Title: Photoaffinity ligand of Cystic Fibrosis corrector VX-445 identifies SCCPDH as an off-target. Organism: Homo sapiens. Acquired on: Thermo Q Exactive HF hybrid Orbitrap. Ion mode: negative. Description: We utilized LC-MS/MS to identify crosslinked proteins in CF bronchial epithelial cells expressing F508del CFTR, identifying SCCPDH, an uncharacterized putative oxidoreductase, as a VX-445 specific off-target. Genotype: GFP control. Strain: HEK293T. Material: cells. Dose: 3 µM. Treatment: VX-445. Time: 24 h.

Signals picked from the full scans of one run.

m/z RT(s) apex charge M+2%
730.442 361 2.8e4 - -
832.424 361 2.8e4 - -
124.121 362 1.7e5 - -
963.332 363 4.0e4 - -
827.358 364 5.6e4 - -
934.347 364 3.6e4 - -
896.381 364 2.9e4 - -
114.989 365 1.5e5 - -
759.370 365 6.0e4 - -
690.880 365 2.1e5 1 -
793.932 365 9.1e4 - -
657.889 365 7.2e4 - -
1031.353 365 5.1e4 - -
963.867 365 4.1e4 - -
861.852 365 3.9e4 - -
590.903 365 3.0e4 - -
623.394 365 2.4e4 - -
828.394 365 2.2e4 - -
793.364 366 6.7e4 - -
691.382 366 5.5e4 2 -
1042.149 366 3.7e4 - -
522.915 366 3.2e4 - -
997.861 366 2.8e4 2 -
725.911 366 3.5e4 - -
929.840 366 3.3e4 - -
114.989 366 1.5e5 - -
1019.486 366 3.3e4 - -
996.824 367 1.5e5 - -
453.926 367 1.2e5 - -
725.376 367 6.4e4 2 -
793.899 367 4.6e4 - -
928.837 367 1.9e5 - -
182.043 367 8.9e4 - -
589.969 367 7.1e4 - -
657.957 367 7.0e4 1 -
657.388 367 5.3e4 - -
929.874 367 4.5e4 - -
895.880 367 4.0e4 - -
657.421 367 3.7e4 - -
997.326 367 3.5e4 - -
1002.335 367 2.7e4 - -
826.856 367 1.9e5 1 -
725.409 367 1.0e5 - -
1030.818 367 8.4e4 - -
929.339 367 4.8e4 - -
963.900 367 3.5e4 - -
827.391 367 1.2e5 - -
895.378 367 1.0e5 - -
759.403 367 1.0e5 - -
963.365 367 8.2e4 - -
521.980 367 5.4e4 - -
453.993 367 5.3e4 - -
454.927 367 3.9e4 - -
827.892 367 3.5e4 - -
974.162 367 3.3e4 - -
1031.320 367 2.7e4 2 -
793.397 368 1.2e5 - -
962.831 368 1.1e5 - -
622.892 368 9.1e4 1 -
318.952 368 4.8e4 - -
386.006 368 4.3e4 - -
1019.820 368 2.8e4 - -
929.372 368 9.3e4 - -
521.914 368 8.8e4 - -
691.415 368 7.1e4 - -
759.905 368 3.7e4 - -
318.018 368 3.1e4 - -
794.936 368 2.7e4 - -
218.988 368 2.6e4 - -
968.342 368 2.6e4 - -
758.868 368 2.2e5 1 -
894.843 368 1.6e5 1 -
589.902 368 7.6e4 - -
861.351 368 6.3e4 - -
250.031 368 2.3e4 - -
725.944 368 7.8e4 1 -
997.359 368 6.8e4 - -
895.345 368 5.9e4 - -
997.894 368 4.5e4 1 -
861.886 368 3.5e4 - -
951.499 368 2.8e4 - -
1042.507 368 2.4e4 - -
658.891 368 2.4e4 - -
906.174 368 2.2e4 - -
900.354 369 3.9e4 - -
1031.888 369 3.1e4 - -
1031.855 369 2.9e4 - -
1002.870 369 2.4e4 - -
930.409 369 2.2e4 - -
259.982 369 5.6e4 - -
963.834 369 3.0e4 - -
191.994 369 1.9e5 - -
895.913 369 4.4e4 - -
861.384 369 1.2e5 - -
861.920 369 8.0e4 - -
929.907 369 6.3e4 - -
827.926 369 3.7e4 - -
832.868 369 2.4e4 2 -
900.856 369 2.3e4 - -
832.902 370 3.0e4 - -
181.071 370 1.1e5 - -
759.938 370 3.1e4 - -
930.375 370 2.2e4 - -
126.002 370 7.1e4 - -
968.876 370 3.6e4 - -
114.055 371 1.4e5 - -
832.366 371 4.6e4 - -
866.361 371 4.3e4 1 -
866.895 371 3.4e4 - -
934.883 371 2.8e4 - -
900.889 371 3.4e4 1 -
764.379 371 4.4e4 - -
125.010 371 3.6e4 - -
798.908 371 3.5e4 2 -
798.373 372 5.3e4 - -
871.871 372 3.8e4 1 -
696.391 372 3.1e4 - -
764.914 372 2.6e4 - -
667.908 372 7.4e4 - -
735.896 372 6.9e4 - -
730.385 372 4.3e4 - -
599.920 372 7.7e4 1 -
79.957 372 3.6e4 - -
182.075 373 1.0e5 - -
152.119 373 6.7e4 - -
803.884 373 5.1e4 - -
179.056 373 4.3e4 - -
531.932 373 9.6e4 1 -
395.957 373 1.0e5 1 -
463.944 373 9.6e4 - -
555.097 373 3.4e4 - -
623.085 373 2.6e4 - -
215.159 374 1.7e5 1 -
327.970 374 9.0e4 - -
487.110 374 3.8e4 - -
191.994 374 1.3e5 - -
208.072 374 2.8e4 - -
228.080 374 2.3e4 - -
306.086 375 2.9e4 - -
163.060 375 3.5e4 - -
419.122 375 3.0e4 - -
179.055 377 1.7e5 - -
271.104 377 7.7e4 1 -
157.011 377 2.6e4 - -
295.064 378 4.6e4 - -
134.865 378 4.2e4 - -
217.048 379 1.9e5 - -
132.867 379 1.2e5 - -
244.067 379 3.4e4 - -
219.045 379 6.6e4 - -
136.862 380 3.9e4 - -
134.864 381 7.0e4 - -
326.903 381 2.3e4 - -
394.891 381 2.4e4 - -
190.928 383 5.7e4 - -
102.957 383 3.2e4 - -
217.029 388 6.4e4 - -
164.956 388 2.5e4 - -
119.034 388 3.0e4 - -
71.014 388 3.0e4 - -
179.056 389 2.3e5 1 -
215.032 389 1.9e5 - -
269.088 389 3.9e4 - -
235.926 389 1.8e5 - -
99.926 389 1.4e5 - -
134.894 389 9.2e4 - -
101.933 389 8.0e4 - -
469.781 389 6.5e4 - -
118.923 389 5.5e4 - -
173.926 389 4.6e4 - -
116.920 389 4.3e4 - -
98.939 389 3.7e4 - -
145.923 389 3.6e4 - -
171.946 389 3.4e4 - -
207.931 389 2.4e4 - -
102.932 389 2.3e4 - -
225.061 391 1.8e5 - -
293.049 391 3.2e4 - -
242.052 391 4.9e4 - -
161.045 391 2.9e4 - -
259.005 393 3.5e4 - -
514.673 396 7.3e4 2 -
129.975 397 4.4e4 - -
211.001 398 1.2e5 1 7
261.073 401 3.1e4 - -
192.928 402 2.3e4 - -
245.043 405 3.0e4 - -
299.098 409 2.6e4 - -
285.073 410 3.0e4 - -
303.083 410 1.5e5 1 -
325.065 410 6.0e4 1 -
134.864 411 4.5e4 - -
134.865 411 2.8e4 - -
302.099 412 2.8e4 - -
146.965 412 6.2e4 - -
158.978 412 2.6e4 - -
334.025 413 2.8e4 - -
188.020 414 2.8e4 - -
266.037 414 2.8e4 - -
250.021 414 2.6e4 - -
198.049 415 2.0e5 1 -
215.039 415 4.5e4 - -
351.101 415 4.4e4 - -
436.165 415 4.8e4 - -
173.926 416 4.1e4 - -
545.253 416 3.8e4 - -
284.117 416 2.8e4 - -
676.323 417 3.0e4 1 -
171.946 417 4.6e4 - -
116.928 418 1.5e5 - -
392.201 418 8.0e4 1 -
785.411 418 5.1e4 - -
261.132 418 1.7e5 - -
916.481 418 2.4e4 - -
239.082 418 2.3e4 - -
654.341 419 7.2e4 1 -
107.025 419 5.9e4 - -
170.987 419 4.1e4 - -
261.064 419 4.0e4 - -
131.058 419 3.7e4 - -
523.271 419 4.0e4 - -
208.072 419 2.3e4 - -
437.023 419 2.3e4 - -
763.362 420 2.4e4 - -
226.083 420 1.2e5 1 -
133.013 420 1.1e5 - -
112.051 420 1.6e5 - -
124.007 421 7.1e4 - -
274.974 421 5.8e4 - -
308.998 421 2.9e4 - -
250.995 421 2.3e4 - -
112.051 421 1.6e5 1 -
635.264 421 4.7e4 1 -
136.862 421 3.2e4 - -
138.970 421 2.8e4 - -
766.334 421 2.5e4 - -
455.014 421 2.4e4 - -
291.007 421 4.3e4 - -
289.068 421 3.3e4 - -
226.994 421 3.1e4 - -
526.176 421 2.4e4 - -
187.941 422 1.8e5 - -
242.055 422 6.2e4 - -
267.010 422 5.1e4 - -
152.996 422 3.7e4 - -
299.016 422 3.0e4 - -
115.003 422 3.0e4 - -
105.019 422 2.9e4 - -
337.044 422 2.6e4 - -
159.007 422 2.2e4 - -
368.161 422 2.9e4 - -
405.016 422 2.6e4 - -
162.998 422 2.6e4 - -
305.023 422 2.5e4 - -
431.016 422 2.4e4 - -
504.194 422 2.2e4 - -
134.864 422 6.0e4 - -
373.124 422 4.9e4 - -
323.013 422 3.8e4 - -
273.017 422 3.4e4 - -
186.933 422 3.0e4 - -
390.143 422 2.7e4 - -
128.034 422 2.7e4 - -
381.019 422 2.6e4 - -
391.001 422 2.6e4 - -
387.026 422 2.5e4 - -
192.989 422 2.4e4 - -
132.867 422 1.1e5 - -
264.037 422 9.0e4 - -
185.006 422 5.3e4 - -
134.865 422 3.9e4 - -
217.012 422 3.8e4 - -
638.169 422 2.6e4 - -
334.997 422 2.5e4 - -
331.022 422 2.5e4 - -
133.013 423 1.8e5 1 -
202.997 423 9.8e4 - -
94.995 423 4.9e4 - -
144.991 423 4.5e4 - -
252.994 423 4.3e4 - -
390.870 423 4.2e4 1 -
341.004 423 3.9e4 - -
153.000 423 2.8e4 - -
249.019 423 2.8e4 - -
288.055 423 2.4e4 - -
187.941 423 2.3e5 - -
232.932 423 1.0e5 1 -
485.117 423 5.4e4 - -
317.007 423 4.3e4 - -
176.997 423 3.9e4 - -
188.941 423 2.8e4 - -
378.019 423 2.8e4 - -
611.224 423 2.5e4 - -
103.003 423 2.4e4 - -
191.019 423 7.0e4 - -
235.003 423 6.4e4 - -
173.980 423 3.1e4 - -
138.984 423 7.7e4 - -
220.987 423 4.6e4 - -
229.937 423 4.3e4 - -
188.981 423 4.3e4 - -
597.110 423 3.3e4 - -
224.978 423 2.9e4 - -
287.052 424 1.9e5 - -
360.071 424 4.0e4 - -
497.172 424 4.0e4 - -
376.029 424 2.6e4 - -
463.022 424 2.5e4 - -
278.993 424 2.2e4 - -
251.913 424 8.6e4 - -
194.988 424 2.5e4 - -
248.922 424 2.3e4 - -
193.907 424 7.0e4 - -
321.066 424 5.3e4 - -
466.040 424 2.7e4 - -
475.190 424 2.5e4 - -
399.010 424 2.5e4 - -
371.066 425 9.4e4 1 -
190.951 425 6.7e4 - -
334.970 425 6.1e4 - -
285.000 425 4.5e4 - -
472.064 425 3.1e4 - -
367.003 425 3.0e4 - -
210.910 425 1.4e5 - -
487.020 425 2.3e4 - -
302.052 425 1.0e5 1 -
483.059 425 3.6e4 - -
356.952 425 8.5e4 - -
196.894 425 2.5e4 - -
244.960 426 1.8e5 - -
178.884 426 5.0e4 - -
468.945 426 3.5e4 - -
305.079 426 2.9e4 - -
208.962 426 2.6e4 - -
212.933 426 2.3e4 - -
378.934 426 5.4e4 - -
490.927 427 2.9e4 - -
217.119 427 3.8e4 - -
312.947 427 3.0e4 - -
178.972 428 7.9e4 - -
91.030 428 2.4e4 - -
230.944 428 2.3e4 - -
346.993 429 3.6e4 - -
485.202 429 2.5e4 - -
373.209 430 2.0e5 1 -
409.186 431 3.1e4 - -
434.214 431 3.0e4 1 -
127.050 433 8.7e4 1 -
203.028 436 1.5e5 - -
146.965 436 5.9e4 - -
347.075 436 4.7e4 - -
374.094 436 7.4e4 - -
252.025 437 6.3e4 - -
192.033 437 6.0e4 - -
203.028 437 1.8e5 - -
430.157 437 1.1e5 1 -
99.926 437 4.8e4 - -
171.077 437 2.8e4 - -
215.103 437 6.7e4 - -
231.098 438 2.0e5 1 -
94.995 438 3.4e4 - -
351.008 438 3.1e4 - -
379.050 438 2.2e4 - -
96.969 438 1.5e5 - -
159.077 438 5.3e4 - -
230.043 438 4.1e4 - -
209.004 438 4.0e4 - -
203.028 438 2.0e5 - -
400.131 438 6.8e4 - -
389.006 438 2.3e4 - -
110.984 438 1.7e5 - -
327.079 438 1.0e5 - -
259.979 438 7.6e4 - -
238.010 438 7.5e4 - -
241.010 438 4.2e4 - -
176.997 438 4.0e4 - -
434.214 438 2.9e4 - -
120.054 439 9.1e4 - -
211.996 439 3.5e4 - -
327.005 439 3.2e4 - -
180.989 439 2.8e4 - -
114.933 439 2.6e4 - -
381.019 439 2.5e4 - -
333.018 439 2.4e4 - -
409.079 439 2.4e4 - -
202.997 439 1.1e5 - -
468.199 439 3.2e4 - -
337.034 439 2.8e4 - -
135.029 439 1.7e5 - -
290.021 439 1.2e5 - -
245.095 439 8.6e4 - -
176.009 439 7.8e4 - -
94.995 439 4.0e4 - -
433.011 439 2.4e4 - -
244.098 439 2.3e4 - -
399.010 439 2.2e4 - -
378.037 440 1.4e5 - -
302.021 440 5.3e4 - -
185.006 440 5.2e4 - -
332.032 440 4.8e4 - -
